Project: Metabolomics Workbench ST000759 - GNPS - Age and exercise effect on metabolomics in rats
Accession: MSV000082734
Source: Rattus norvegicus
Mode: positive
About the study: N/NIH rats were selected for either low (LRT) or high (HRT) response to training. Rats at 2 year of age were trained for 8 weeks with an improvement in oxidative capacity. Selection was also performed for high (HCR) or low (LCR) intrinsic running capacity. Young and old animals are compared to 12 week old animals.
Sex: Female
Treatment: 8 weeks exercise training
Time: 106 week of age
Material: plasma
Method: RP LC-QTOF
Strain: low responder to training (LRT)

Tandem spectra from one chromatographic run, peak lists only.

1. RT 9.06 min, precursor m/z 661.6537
(346.339,79)
(360.351,57)
(626.615,999)
(644.626,28)
(661.657,145)

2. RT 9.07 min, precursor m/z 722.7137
(59.062,92)
(264.268,9)
(369.353,14)
(425.366,31)
(449.365,23)
(575.504,33)
(581.552,5)
(607.576,5)
(646.651,23)
(664.660,8)
(687.620,10)
(704.668,8)
(704.700,16)
(705.502,8)
(722.715,999)

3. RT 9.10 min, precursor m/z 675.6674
(360.354,237)
(640.631,999)
(658.642,29)
(675.668,119)

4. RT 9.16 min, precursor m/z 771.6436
(59.062,129)
(59.069,36)
(114.066,166)
(114.089,186)
(184.076,35)
(352.218,411)
(353.219,36)
(360.353,146)
(411.095,32)
(413.262,98)
(431.287,503)
(491.300,146)
(566.517,30)
(611.877,100)
(612.865,53)
(640.630,376)
(651.520,57)
(664.651,55)
(681.632,33)
(689.583,59)
(689.679,59)
(711.562,999)
(713.581,77)
(729.552,34)
(736.520,104)
(736.583,78)
(736.618,43)
(753.565,331)
(753.586,92)
(753.716,35)
(753.771,79)
(754.515,44)

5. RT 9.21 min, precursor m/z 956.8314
(88.113,42)
(184.073,7)
(429.371,17)
(577.524,25)
(578.526,8)
(579.525,10)
(603.532,19)
(605.559,13)
(611.470,23)
(621.486,27)
(623.509,6)
(637.475,7)
(637.493,7)
(639.491,6)
(645.481,28)
(645.504,11)
(647.508,109)
(649.525,12)
(657.502,14)
(659.523,9)
(680.619,5)
(683.529,6)
(898.730,6)
(903.731,6)
(920.733,27)
(921.755,13)
(921.782,7)
(939.701,28)
(939.752,11)
(956.823,999)

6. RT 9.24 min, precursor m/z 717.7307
(59.063,999)
(60.066,68)
(60.083,150)
(184.074,241)
(640.624,167)
(640.652,40)
(640.664,36)
(715.409,31)

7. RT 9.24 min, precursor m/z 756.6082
(100.113,14)
(337.243,178)
(397.295,22)
(416.314,12)
(636.539,14)
(696.590,346)
(756.610,999)

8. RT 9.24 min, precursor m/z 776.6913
(88.114,999)
(132.138,103)
(133.086,47)
(177.114,44)
(184.069,162)
(360.352,78)
(369.350,47)
(436.310,69)
(460.382,264)
(577.510,119)
(591.330,110)
(591.353,177)
(591.380,60)
(640.635,691)
(641.619,42)
(675.681,128)
(680.624,215)
(716.478,44)
(716.495,66)
(716.568,220)
(716.593,55)
(716.622,44)
(740.594,101)
(759.543,272)
(759.710,136)
(759.753,68)
(774.111,46)

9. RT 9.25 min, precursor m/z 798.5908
(113.133,22)
(149.023,213)
(167.035,62)
(261.148,40)
(279.161,103)
(391.285,999)
(408.307,41)
(680.624,52)
(680.660,24)
(738.563,33)
(798.583,251)

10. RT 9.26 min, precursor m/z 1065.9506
(149.022,135)
(167.034,43)
(279.159,69)
(360.351,41)
(391.285,999)
(408.311,40)
(640.630,854)
(658.641,39)
(675.675,242)
(1065.943,291)

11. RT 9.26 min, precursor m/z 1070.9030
(413.267,941)
(663.467,27)
(680.625,942)
(1070.904,999)

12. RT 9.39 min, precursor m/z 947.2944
(59.063,36)
(88.112,5)
(618.472,7)
(664.479,7)
(880.489,8)
(887.093,8)
(947.288,999)

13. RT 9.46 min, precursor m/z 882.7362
(59.063,7)
(88.076,6)
(88.113,120)
(213.120,6)
(565.512,6)
(575.493,6)
(599.510,5)
(603.537,6)
(823.614,7)
(823.670,8)
(824.670,8)
(865.689,21)
(882.735,999)

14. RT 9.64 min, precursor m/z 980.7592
(291.231,75)
(655.491,116)
(922.702,31)
(963.731,999)
(980.765,632)

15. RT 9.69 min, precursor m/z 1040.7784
(88.112,6)
(311.238,9)
(429.373,12)
(445.368,21)
(695.506,124)
(697.520,8)
(897.698,19)
(922.701,7)
(971.721,33)
(972.713,10)
(980.664,7)
(987.770,43)
(1021.711,13)
(1023.744,10)
(1023.798,6)
(1040.776,999)

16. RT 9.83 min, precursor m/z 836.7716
(88.114,488)
(184.072,879)
(186.079,54)
(239.230,55)
(313.282,70)
(523.480,81)
(523.504,61)
(545.453,62)
(549.475,83)
(551.512,999)
(558.455,63)
(563.474,293)
(577.529,577)
(579.499,64)
(579.535,352)
(582.451,85)
(605.545,105)
(605.576,109)
(653.604,358)
(716.478,94)
(776.613,74)
(777.601,487)
(778.644,74)

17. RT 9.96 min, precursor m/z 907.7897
(299.260,46)
(311.239,49)
(312.242,30)
(561.487,612)
(562.490,999)
(576.514,29)
(585.486,94)
(586.489,143)
(609.479,56)
(610.495,200)
(634.495,47)
(647.500,107)
(648.506,262)
(649.519,40)
(650.521,57)
(889.822,104)
(890.729,359)

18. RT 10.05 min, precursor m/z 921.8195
(227.180,24)
(239.238,29)
(263.238,35)
(293.228,75)
(294.231,44)
(311.239,136)
(312.242,78)
(313.275,80)
(314.279,39)
(337.275,58)
(338.279,34)
(573.484,23)
(574.485,39)
(575.504,820)
(576.507,999)
(578.520,26)
(600.509,36)
(601.522,34)
(602.525,60)
(621.488,28)
(622.494,55)
(623.505,229)
(624.509,391)
(647.506,276)
(648.508,504)
(650.526,50)
(886.739,54)
(904.750,591)
(918.837,60)

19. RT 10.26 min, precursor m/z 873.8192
(243.211,41)
(261.222,74)
(262.225,38)
(263.237,24)
(313.274,68)
(314.276,38)
(339.289,44)
(340.292,26)
(549.488,42)
(550.492,76)
(551.505,94)
(552.507,153)
(572.477,28)
(573.489,253)
(574.492,488)
(575.504,466)
(576.507,829)
(577.520,416)
(578.523,784)
(599.504,477)
(600.508,999)
(601.519,68)
(602.521,147)
(604.537,34)
(628.539,21)
(838.737,114)
(856.749,643)
(870.986,35)

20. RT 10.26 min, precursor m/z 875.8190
(263.236,31)
(574.492,24)
(575.504,543)
(576.508,999)
(577.519,440)
(578.523,802)
(579.526,60)
(580.531,43)
(600.510,33)
(601.519,481)
(602.523,952)
(603.535,64)
(604.538,143)
(840.751,32)
(858.764,245)
(872.993,24)

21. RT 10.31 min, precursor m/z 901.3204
(203.181,18)
(265.251,23)
(269.228,17)
(287.236,27)
(288.242,32)
(313.275,29)
(314.280,27)
(339.294,31)
(340.292,25)
(552.510,21)
(553.510,42)
(575.509,38)
(576.509,83)
(577.518,205)
(578.524,379)
(579.527,396)
(595.859,29)
(596.856,377)
(597.864,245)
(598.865,24)
(599.506,52)
(600.509,73)
(601.520,528)
(602.527,113)
(603.534,283)
(604.539,61)
(605.551,21)
(612.887,201)
(613.893,112)
(625.518,32)
(626.526,138)
(627.529,166)
(865.747,24)
(883.770,221)
(884.774,39)
(901.324,999)

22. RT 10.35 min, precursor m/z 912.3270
(565.514,11)
(566.526,29)
(567.536,7)
(599.490,7)
(606.858,8)
(607.855,163)
(608.862,215)
(609.867,168)
(610.872,120)
(611.882,120)
(612.890,66)
(613.515,10)
(613.893,25)
(615.540,16)
(894.770,7)
(895.772,8)
(906.748,8)
(909.385,12)
(912.315,999)

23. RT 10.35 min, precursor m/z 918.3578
(612.887,164)
(613.892,972)
(614.899,155)
(918.354,999)

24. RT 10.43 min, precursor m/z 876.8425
(263.237,25)
(265.251,23)
(574.494,53)
(575.504,269)
(576.508,635)
(577.515,999)
(578.524,576)
(579.527,624)
(580.537,41)
(581.542,45)
(601.521,190)
(602.524,638)
(603.529,921)
(604.540,45)
(605.544,55)
(841.760,50)
(859.770,246)
(874.000,27)

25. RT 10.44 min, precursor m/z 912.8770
(203.179,52)
(264.269,59)
(269.227,47)
(287.238,84)
(327.291,49)
(339.290,52)
(563.506,32)
(565.518,109)
(577.518,125)
(579.533,32)
(589.521,115)
(591.537,999)
(593.552,22)
(599.507,57)
(601.520,28)
(603.538,60)
(607.858,26)
(608.862,62)
(609.869,65)
(610.874,52)
(611.506,54)
(611.882,32)
(612.885,21)
(613.519,238)
(614.625,70)
(615.538,47)
(625.522,289)
(627.537,47)
(630.621,26)
(639.539,171)
(653.548,26)
(877.770,33)
(894.867,489)
(895.779,335)
(909.903,22)

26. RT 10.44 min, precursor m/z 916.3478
(610.874,67)
(611.880,582)
(612.887,539)
(613.893,239)
(614.897,26)
(916.341,999)

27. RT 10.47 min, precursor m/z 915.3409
(591.533,10)
(592.531,9)
(593.540,14)
(601.526,24)
(602.536,9)
(609.866,29)
(609.900,6)
(610.876,314)
(611.883,310)
(612.887,187)
(613.894,71)
(614.913,7)
(615.542,24)
(616.545,8)
(617.552,28)
(618.558,13)
(629.555,9)
(896.876,11)
(897.793,10)
(905.760,24)
(915.341,999)

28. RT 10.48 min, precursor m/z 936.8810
(264.270,115)
(614.627,78)
(632.636,999)
(936.878,209)

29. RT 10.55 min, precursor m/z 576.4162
(102.128,147)
(233.185,31)
(277.219,90)
(371.241,39)
(413.312,14)
(559.367,88)
(559.399,200)
(576.414,999)

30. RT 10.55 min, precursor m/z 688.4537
(89.060,59)
(109.102,43)
(133.085,181)
(147.120,50)
(161.131,26)
(177.112,83)
(215.186,114)
(227.135,63)
(367.329,40)
(369.352,999)
(397.225,62)
(459.285,89)
(483.371,217)
(503.303,723)
(653.466,53)
(671.481,202)
(673.589,54)

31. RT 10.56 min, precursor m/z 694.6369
(147.114,21)
(148.119,23)
(161.131,23)
(162.133,27)
(176.150,21)
(218.196,21)
(244.216,27)
(369.352,129)
(370.356,627)
(371.359,999)
(372.363,669)
(373.367,220)
(579.537,406)
(677.599,38)
(694.634,684)

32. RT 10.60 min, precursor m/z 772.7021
(55.064,8)
(83.084,12)
(100.112,319)
(162.136,9)
(184.074,28)
(243.204,16)
(258.231,7)
(343.196,192)
(344.198,136)
(369.358,42)
(370.356,42)
(403.208,11)
(772.702,999)

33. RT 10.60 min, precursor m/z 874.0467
(262.220,23)
(574.488,155)
(574.529,241)
(575.509,367)
(575.535,242)
(575.579,34)
(576.508,999)
(576.555,311)
(578.525,173)
(599.501,317)
(600.501,496)
(600.521,388)
(601.520,176)
(786.607,398)
(856.728,316)
(856.761,505)
(856.818,126)

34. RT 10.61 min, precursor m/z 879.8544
(575.504,48)
(576.508,216)
(577.514,494)
(578.522,787)
(579.529,999)
(580.533,923)
(581.543,342)
(582.547,265)
(603.538,83)
(604.540,410)
(605.544,840)
(606.548,771)
(607.565,26)
(608.564,26)
(862.788,89)
(877.017,23)

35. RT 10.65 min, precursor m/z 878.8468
(549.488,26)
(551.504,69)
(575.504,84)
(576.508,305)
(577.517,845)
(578.524,528)
(579.531,926)
(580.540,272)
(581.543,287)
(603.535,111)
(604.541,489)
(605.547,999)
(606.554,25)
(607.562,60)
(861.789,61)
(876.000,21)

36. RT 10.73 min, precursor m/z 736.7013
(88.074,49)
(88.113,999)
(98.094,25)
(116.143,40)
(179.004,82)
(186.077,23)
(282.276,35)
(370.341,24)
(431.285,103)
(449.273,35)
(449.304,26)
(671.572,32)
(701.573,287)
(701.611,27)
(719.585,83)
(719.604,22)
(719.670,100)
(719.706,67)
(736.696,914)

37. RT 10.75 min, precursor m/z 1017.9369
(102.129,39)
(203.175,30)
(369.352,999)
(648.521,42)
(649.525,34)
(649.581,48)
(650.516,35)
(671.592,109)
(672.596,99)
(672.612,41)
(698.616,77)
(715.641,31)
(729.654,31)
(883.754,44)
(883.783,106)
(935.807,251)
(959.811,273)
(1000.827,73)
(1000.850,65)
(1014.720,38)

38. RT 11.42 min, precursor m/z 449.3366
(59.062,514)
(88.113,19)
(102.127,34)
(350.343,33)
(364.146,12)
(366.204,12)
(367.109,11)
(387.086,21)
(388.995,16)
(389.255,12)
(393.095,11)
(413.289,12)
(414.299,16)
(449.343,999)

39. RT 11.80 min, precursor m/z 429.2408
(88.114,45)
(89.115,10)
(102.129,45)
(103.131,18)
(149.096,14)
(163.110,19)
(165.090,140)
(173.129,7)
(175.114,14)
(177.091,9)
(183.012,5)
(191.106,17)
(205.120,22)
(219.135,12)
(233.155,12)
(264.997,13)
(275.201,6)
(289.212,9)
(299.926,5)
(303.013,7)
(303.231,6)
(308.958,9)
(324.992,8)
(341.018,7)
(359.297,11)
(368.930,7)
(368.953,14)
(369.042,10)
(369.116,6)
(371.170,9)
(373.315,11)
(383.324,14)
(383.337,6)
(385.072,7)
(411.361,12)
(429.241,999)

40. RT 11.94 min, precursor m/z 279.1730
(54.988,23)
(88.113,102)
(98.976,999)
(149.023,435)
(158.012,24)
(158.995,249)
(159.032,844)
(201.046,165)
(205.086,44)
(219.054,176)
(219.091,234)
